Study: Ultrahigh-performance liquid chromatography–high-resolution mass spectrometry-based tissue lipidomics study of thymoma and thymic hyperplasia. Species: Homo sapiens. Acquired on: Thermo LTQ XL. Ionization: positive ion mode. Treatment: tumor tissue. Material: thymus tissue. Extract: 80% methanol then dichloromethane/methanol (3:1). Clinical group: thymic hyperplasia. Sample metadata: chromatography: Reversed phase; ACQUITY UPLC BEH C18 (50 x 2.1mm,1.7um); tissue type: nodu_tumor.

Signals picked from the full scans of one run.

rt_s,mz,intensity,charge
392,429.394,4.4e3,-
393,709.514,6.5e3,-
393,485.466,5.1e3,-
395,444.398,6.3e3,-
395,384.366,6.2e3,-
395,606.508,6.1e3,-
396,200.030,1.7e4,-
396,384.356,1.4e4,-
397,724.528,2.0e4,-
398,837.545,2.1e4,1
398,200.031,1.5e4,-
399,842.520,2.3e4,-
399,758.341,1.4e4,2
399,826.541,1.3e4,-
399,770.566,1.3e4,-
399,758.914,1.2e4,2
399,758.297,1.2e4,2
399,1148.836,1.1e4,-
399,758.237,9.2e3,1
399,759.828,9.0e3,-
399,759.119,8.3e3,3
399,848.536,7.9e3,-
399,759.765,7.8e3,-
399,759.033,7.1e3,-
399,703.521,5.8e3,-
399,756.561,5.8e3,-
399,385.340,5.8e3,-
399,171.067,4.6e3,-
399,698.512,1.7e4,1
399,758.810,1.5e4,-
399,758.323,1.2e4,2
399,758.896,1.0e4,2
399,759.778,9.0e3,-
399,725.531,8.8e3,-
399,759.946,7.2e3,2
399,812.539,6.7e3,-
399,1182.333,5.5e3,1
399,315.502,5.4e3,-
399,241.557,5.1e3,-
399,761.363,4.5e3,-
400,189.645,3.8e4,2
400,777.541,3.4e4,2
400,836.541,3.4e4,-
400,759.501,2.9e4,1
400,1156.824,1.8e4,2
400,758.873,1.7e4,2
400,189.770,1.7e4,-
400,759.721,1.5e4,-
400,758.881,1.5e4,2
400,758.284,1.3e4,2
400,758.273,1.3e4,2
400,827.544,1.2e4,-
400,759.432,1.2e4,3
400,758.192,1.1e4,1
400,701.576,9.3e3,-
400,758.947,8.8e3,2
400,760.796,7.3e3,-
400,339.334,7.0e3,-
400,764.676,7.0e3,-
400,811.534,6.4e3,-
400,758.985,5.9e3,3
400,758.112,5.3e3,-
400,758.157,4.9e3,-
400,283.548,4.4e3,-
401,398.762,3.4e4,2
401,769.559,3.0e4,2
401,1141.907,1.4e4,1
401,1149.339,1.2e4,-
401,758.263,1.1e4,-
401,1163.890,1.1e4,-
401,338.332,1.1e4,-
401,757.572,1.0e4,-
401,758.211,9.7e3,-
401,758.972,8.7e3,3
401,875.542,7.9e3,-
401,1148.337,7.9e3,-
401,759.167,7.7e3,-
401,794.050,7.3e3,-
401,759.883,6.7e3,-
401,781.051,6.3e3,-
401,758.129,6.0e3,-
401,817.615,5.8e3,-
401,758.166,5.8e3,-
402,759.612,5.8e4,1
402,758.656,3.6e4,-
402,758.456,2.8e4,-
402,758.441,2.7e4,1
402,761.595,2.2e4,1
402,200.027,2.1e4,-
402,758.333,1.7e4,2
402,758.379,1.6e4,3
402,758.394,1.5e4,3
402,843.522,1.4e4,-
402,759.713,1.4e4,-
402,758.848,1.1e4,3
402,1182.832,1.0e4,-
402,758.959,9.9e3,3
402,758.246,9.5e3,-
402,758.301,9.3e3,-
402,758.930,7.6e3,-
